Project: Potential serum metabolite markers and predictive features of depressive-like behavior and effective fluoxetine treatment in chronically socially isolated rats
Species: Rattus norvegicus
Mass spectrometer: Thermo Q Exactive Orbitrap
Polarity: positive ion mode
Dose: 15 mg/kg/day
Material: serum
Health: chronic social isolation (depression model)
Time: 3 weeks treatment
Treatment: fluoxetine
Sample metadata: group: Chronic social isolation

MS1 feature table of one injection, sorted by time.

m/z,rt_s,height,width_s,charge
141.113,1258,2.8e5,39,-
218.161,1258,4.2e4,16,-
83.069,1261,7.2e4,30,-
89.059,1261,2.6e4,273,-
520.507,1261,2.4e4,102,-
61.029,1265,1.8e5,49,-
69.045,1265,1.2e5,867,-
128.107,1265,9.5e4,837,-
89.071,1265,7.1e4,561,-
83.052,1265,5.9e4,30,-
164.067,1265,2.0e4,63,-
124.039,1268,2.0e5,693,-
217.165,1268,9.2e4,20,-
371.315,1268,6.8e4,425,-
250.177,1268,5.1e4,95,-
100.079,1268,3.8e4,69,-
190.155,1268,3.3e4,13,-
81.047,1268,3.1e4,89,-
242.075,1268,2.3e4,561,-
188.128,1268,2.2e4,237,-
238.081,1268,2.1e4,66,-
84.057,1271,3.6e5,30,-
88.050,1271,4.6e4,420,-
270.977,1271,2.5e4,89,-
134.081,1271,2.1e4,115,-
174.112,1271,1.9e4,102,-
104.107,1275,1.5e6,20,-
72.081,1278,7.5e5,20,-
181.122,1278,2.0e4,86,-
89.107,1281,1.1e6,10,1
132.077,1281,2.0e4,135,-
132.102,1284,6.2e5,30,-
105.042,1284,5.8e5,20,-
114.091,1284,2.8e5,40,-
355.154,1284,1.1e5,33,1
123.091,1284,2.2e4,43,-
167.106,1284,2.0e4,66,-
90.055,1288,4.5e5,16,-
61.029,1288,1.9e5,20,-
90.104,1291,2.0e4,13,-
